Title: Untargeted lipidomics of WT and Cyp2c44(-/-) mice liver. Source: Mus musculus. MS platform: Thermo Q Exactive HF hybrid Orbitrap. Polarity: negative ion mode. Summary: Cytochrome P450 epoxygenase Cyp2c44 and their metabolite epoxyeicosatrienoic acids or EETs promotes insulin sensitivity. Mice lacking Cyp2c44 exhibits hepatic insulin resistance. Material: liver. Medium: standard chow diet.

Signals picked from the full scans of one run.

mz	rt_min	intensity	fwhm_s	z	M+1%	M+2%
870.704	9.47	3.4e5	5	-	-	-
929.893	9.47	2.8e5	7	1	62	-
850.561	9.47	2.6e5	7	-	-	-
915.875	9.47	2.5e5	9	1	71	-
1012.774	9.47	2.5e5	5	-	-	-
1523.990	9.47	2.2e5	3	-	-	-
987.936	9.47	1.8e5	9	1	64	-
738.664	9.47	1.8e5	3	-	-	-
942.719	9.47	1.7e5	5	-	-	-
535.546	9.47	1.6e5	6	-	-	-
231.932	9.47	1.6e5	6	-	-	-
768.548	9.47	1.2e5	5	-	-	-
956.912	9.47	1.1e5	7	-	-	-
855.596	9.47	9.8e4	3	-	-	-
549.562	9.47	9.5e4	3	-	-	-
827.565	9.47	8.8e4	3	-	-	-
832.604	9.47	8.6e4	14	-	-	-
890.687	9.49	1.0e6	3	1	47	-
670.592	9.49	8.4e5	4	1	46	36
859.850	9.49	7.4e5	7	1	62	-
857.834	9.49	6.5e5	6	1	53	-
748.608	9.49	5.1e5	5	-	-	-
1434.956	9.49	5.1e5	5	-	-	-
889.861	9.49	5.0e5	6	1	53	-
980.771	9.49	4.2e5	5	-	-	-
875.844	9.49	3.6e5	6	1	69	-
735.479	9.49	2.9e5	4	2	105	-
901.858	9.49	2.6e5	14	1	55	-
945.885	9.49	2.4e5	10	1	63	-
885.867	9.49	1.2e5	5	-	-	-
957.924	9.49	1.2e5	5	-	-	-
1014.790	9.49	9.9e4	4	-	-	-
636.641	9.49	8.3e4	6	-	-	-
1395.934	9.51	7.2e5	4	1	97	-
634.610	9.51	5.9e5	4	-	-	-
871.850	9.51	4.6e5	5	1	61	-
678.642	9.51	2.9e5	4	-	-	-
710.972	9.51	1.7e5	5	-	-	-
887.724	9.53	4.1e5	7	1	54	-
361.991	9.53	4.0e5	8	-	-	-
1448.180	9.53	3.3e5	6	1	86	-
1042.793	9.53	2.2e5	7	-	-	-
362.006	9.53	2.0e5	5	-	-	-
362.257	9.53	1.7e5	6	-	-	-
1043.296	9.53	1.2e5	4	-	-	-
736.486	9.55	4.2e5	5	2	90	-
1048.299	9.57	1.1e6	5	2	133	-
1523.997	9.57	2.2e5	5	1	100	77
684.609	9.59	1.1e6	3	-	-	-
831.818	9.59	1.0e6	5	1	67	18
762.623	9.59	9.9e5	3	-	-	-
1499.991	9.59	9.4e5	5	1	75	-
720.650	9.59	6.1e5	5	1	42	-
1435.968	9.59	5.6e5	5	1	93	-
686.606	9.59	3.6e5	3	-	-	-
300.962	9.59	3.4e5	7	-	-	-
817.798	9.59	2.0e5	5	-	-	-
726.664	9.59	1.9e5	5	1	29	-
789.771	9.59	1.3e5	6	-	-	-
1032.802	9.59	1.2e5	5	-	-	-
652.624	9.59	1.1e5	6	-	-	-
764.631	9.59	1.1e5	3	-	-	-
847.810	9.61	6.1e5	5	1	60	25
845.835	9.61	5.2e5	5	1	59	-
694.287	9.61	4.1e5	6	-	-	-
773.775	9.61	4.1e5	5	1	54	-
787.791	9.61	3.9e5	6	1	52	-
799.792	9.61	3.3e5	5	1	51	-
635.634	9.61	2.3e5	6	-	-	-
929.889	9.61	2.1e5	8	1	56	-
931.910	9.61	2.0e5	8	1	79	-
1461.980	9.61	1.9e5	5	1	111	-
957.923	9.61	1.8e5	10	-	-	-
973.915	9.61	1.4e5	5	-	-	-
943.903	9.61	1.3e5	7	-	-	-
663.666	9.61	1.2e5	11	-	-	-
885.865	9.61	1.2e5	7	1	39	-
1029.983	9.61	9.9e4	15	-	-	-
815.823	9.63	6.2e5	5	1	57	-
1397.950	9.63	6.2e5	6	1	80	-
899.880	9.63	3.5e5	7	1	67	-
1450.195	9.63	3.0e5	7	1	81	38
918.717	9.63	2.7e5	5	1	51	-
859.851	9.63	2.6e5	8	1	65	-
917.887	9.63	2.2e5	7	1	59	23
1451.152	9.63	1.9e5	8	-	-	-
666.640	9.63	1.9e5	6	-	-	-
829.803	9.63	9.2e4	7	-	-	-
946.929	9.63	8.9e4	5	-	-	-
1449.701	9.63	8.8e4	11	-	-	-
698.658	9.65	5.9e5	4	-	-	-
737.495	9.65	5.6e5	5	2	78	-
913.897	9.65	4.5e5	6	1	69	-
362.495	9.65	3.0e5	6	2	42	-
362.746	9.65	2.5e5	7	-	-	-
1449.764	9.65	2.5e5	11	1	78	-
649.652	9.65	1.9e5	8	1	55	-
362.510	9.65	1.6e5	6	2	44	-
857.834	9.65	1.5e5	8	1	67	-
362.760	9.65	1.4e5	7	-	-	-
